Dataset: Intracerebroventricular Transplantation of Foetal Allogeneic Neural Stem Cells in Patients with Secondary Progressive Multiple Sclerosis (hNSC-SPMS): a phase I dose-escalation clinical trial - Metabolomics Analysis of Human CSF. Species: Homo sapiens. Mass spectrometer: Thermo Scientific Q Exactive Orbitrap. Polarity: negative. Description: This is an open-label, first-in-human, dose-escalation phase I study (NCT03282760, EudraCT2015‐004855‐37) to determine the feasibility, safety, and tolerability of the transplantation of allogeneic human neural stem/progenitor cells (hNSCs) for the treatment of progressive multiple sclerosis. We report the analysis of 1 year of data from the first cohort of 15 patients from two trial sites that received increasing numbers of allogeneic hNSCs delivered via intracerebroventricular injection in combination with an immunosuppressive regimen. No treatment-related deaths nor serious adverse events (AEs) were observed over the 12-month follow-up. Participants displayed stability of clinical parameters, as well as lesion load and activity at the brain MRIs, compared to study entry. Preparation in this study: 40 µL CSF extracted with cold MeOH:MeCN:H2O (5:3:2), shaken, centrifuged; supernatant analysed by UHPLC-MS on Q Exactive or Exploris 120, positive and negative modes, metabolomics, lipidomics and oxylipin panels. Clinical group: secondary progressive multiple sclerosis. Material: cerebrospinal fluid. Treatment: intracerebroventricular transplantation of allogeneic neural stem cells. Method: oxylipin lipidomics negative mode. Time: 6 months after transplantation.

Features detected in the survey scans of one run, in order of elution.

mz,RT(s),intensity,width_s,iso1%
402.268,297,7.1e4,3,27
446.085,297,5.9e4,3,-
303.200,297,2.7e4,5,-
305.216,298,5.0e4,3,-
510.357,298,4.9e4,2,-
647.109,298,4.6e4,3,65
249.978,298,3.3e4,22,-
289.937,298,3.1e4,23,-
588.374,298,2.8e4,2,-
341.270,298,2.8e4,3,-
269.212,298,1.5e5,8,20
484.041,298,5.5e4,3,-
513.310,298,2.5e4,2,-
425.258,298,9.4e4,2,24
469.284,298,4.4e4,3,-
261.135,298,2.7e4,3,-
128.034,299,3.3e4,23,-
216.124,299,3.0e4,23,-
134.035,299,2.4e4,23,-
597.081,300,1.6e5,3,47
423.074,300,1.5e5,3,31
643.087,300,5.8e4,3,53
633.058,300,2.3e4,3,-
585.449,300,2.7e4,4,-
567.438,301,3.2e5,4,38
499.072,301,3.0e5,3,35
441.033,301,2.1e5,3,34
228.966,301,1.8e5,2,-
727.444,301,4.9e4,2,54
472.328,301,4.5e4,3,-
477.129,301,3.9e4,3,-
526.091,301,3.6e4,2,-
391.092,301,2.6e4,2,-
627.496,301,2.5e4,4,55
160.973,301,2.2e4,18,-
343.053,301,2.5e5,2,21
553.127,301,1.0e5,3,51
271.013,301,1.0e5,2,-
302.005,301,8.2e4,3,-
377.038,301,6.1e4,3,-
303.002,301,5.2e4,3,-
347.011,301,5.1e4,3,-
635.426,301,4.5e4,4,57
552.321,301,3.3e4,2,-
432.033,301,2.6e4,4,-
229.965,301,2.3e4,2,-
389.059,301,2.2e4,1,-
391.056,301,2.2e4,2,-
255.233,301,2.6e5,4,20
283.264,301,1.5e5,3,21
544.386,301,1.2e5,3,36
299.202,301,7.0e4,2,-
446.161,301,4.8e4,3,-
452.278,301,4.7e4,2,-
556.318,301,4.6e4,3,-
411.158,301,3.7e4,24,-
351.252,301,3.4e4,4,-
241.217,301,2.8e4,3,-
319.231,301,2.6e4,6,-
112.984,302,3.3e5,10,-
226.006,302,2.2e5,4,10
347.244,302,1.6e5,3,21
240.064,302,1.2e5,9,-
634.334,302,7.6e4,3,26
227.201,302,7.2e4,3,-
505.052,302,6.3e4,3,-
463.234,302,6.3e4,24,-
337.215,302,6.1e4,3,-
323.221,302,5.2e4,5,-
506.325,302,4.6e4,3,-
281.249,302,3.6e4,3,-
303.989,302,3.1e4,22,-
134.894,302,2.7e4,10,-
227.004,302,1.6e5,3,-
483.041,302,1.5e5,5,44
653.406,302,8.8e4,2,47
613.075,302,8.5e4,3,59
180.972,302,4.7e4,24,-
429.286,302,3.6e4,3,-
316.075,302,3.5e4,4,-
674.129,302,3.4e4,3,67
208.976,302,3.3e4,3,-
159.009,302,3.3e4,2,-
611.133,302,2.7e4,2,-
127.037,302,2.2e4,10,-
647.110,302,3.6e5,2,50
509.101,302,1.4e5,4,40
307.047,302,8.5e4,2,-
593.454,302,7.8e4,3,31
291.016,302,3.9e4,2,-
731.067,302,3.5e4,2,-
253.217,302,3.0e4,4,-
233.028,302,2.9e4,2,-
192.928,302,2.9e4,14,-
701.166,302,2.8e4,3,58
356.187,302,2.8e4,2,-
159.102,302,2.4e4,24,-
316.057,302,2.4e4,7,-
161.893,302,2.4e4,13,-
569.068,303,1.7e5,3,43
559.039,303,6.3e4,3,41
433.012,303,6.3e4,5,39
451.023,303,2.4e4,3,-
523.062,303,3.1e5,2,46
342.265,303,2.3e4,3,-
537.096,305,7.5e4,3,32
507.031,305,5.4e4,16,-
502.375,305,3.5e4,3,-
531.318,305,8.5e4,3,22
598.081,305,5.0e4,3,-
654.087,306,4.8e4,4,-
641.017,306,3.0e4,4,-
602.089,306,1.5e5,3,45
350.970,306,1.3e5,3,23
561.057,306,6.8e4,3,41
733.066,306,5.2e4,2,35
644.142,306,4.4e4,3,-
564.345,306,4.1e4,2,-
589.070,306,3.9e4,3,-
233.924,306,3.4e4,3,-
615.110,306,3.3e4,2,60
642.017,306,2.8e4,2,-
537.077,306,2.3e4,2,-
389.058,306,2.3e4,3,-
232.924,307,1.9e5,3,-
671.100,307,1.7e5,2,60
465.056,307,1.2e5,3,34
507.002,307,1.0e5,3,37
305.964,307,9.5e4,3,-
491.091,307,8.7e4,3,40
731.067,307,8.0e4,3,-
643.141,307,6.2e4,4,-
732.067,307,6.2e4,3,-
499.044,307,3.8e4,3,-
643.058,307,3.2e4,2,-
539.013,307,3.2e4,3,-
643.015,307,2.8e4,3,-
320.977,307,2.4e4,2,-
317.019,307,2.3e4,3,-
278.930,307,2.2e4,2,-
419.051,307,3.1e5,3,31
509.011,307,2.8e5,3,44
453.037,307,2.5e5,3,22
539.094,307,2.2e5,3,44
347.011,307,2.1e5,3,28
645.066,307,1.9e5,3,48
418.959,307,1.2e5,3,41
667.048,307,1.2e5,3,49
274.972,307,1.1e5,3,-
699.077,307,1.1e5,5,63
653.087,307,9.8e4,4,-
393.017,307,8.0e4,3,21
306.961,307,6.0e4,3,-
627.109,307,5.9e4,4,-
581.047,307,5.3e4,3,43
628.110,307,4.2e4,4,-
527.021,307,4.0e4,3,-
478.294,307,4.0e4,3,-
698.287,307,3.7e4,3,-
533.005,307,3.5e4,3,-
317.054,307,2.7e4,3,-
490.998,307,2.7e4,2,-
607.068,307,2.3e4,2,-
635.037,307,2.4e5,3,43
315.058,307,1.7e5,3,-
647.110,307,1.5e5,3,60
701.428,307,1.2e5,2,40
660.028,307,8.2e4,3,-
725.323,307,7.7e4,3,51
691.399,307,6.3e4,2,34
316.057,307,4.1e4,2,-
702.167,307,3.8e4,1,-
655.086,307,3.4e4,3,-
576.997,307,3.0e4,2,-
638.127,307,2.7e4,4,-
525.042,307,2.7e4,8,-
300.044,307,2.7e4,2,-
624.109,307,2.5e4,2,-
713.054,307,2.5e4,3,74
639.127,307,2.2e4,4,62
241.119,307,2.1e4,23,-
659.027,308,1.1e5,4,-
623.126,308,6.9e4,5,42
661.026,308,5.7e4,3,42
701.166,308,3.7e4,3,-
689.092,308,3.4e4,3,64
611.134,308,3.2e4,3,-
171.019,308,2.3e4,23,-
373.063,308,1.1e5,3,23
351.221,308,1.1e5,3,17
223.376,308,3.6e4,2,-
372.066,308,2.0e5,3,-
363.221,309,9.4e4,3,23
369.141,309,8.4e4,3,24
333.138,309,7.1e4,3,-
257.212,309,3.1e4,3,-
583.257,309,1.7e5,3,44
353.216,309,5.7e4,5,21
415.147,309,3.3e4,3,-
505.302,309,2.8e4,3,-
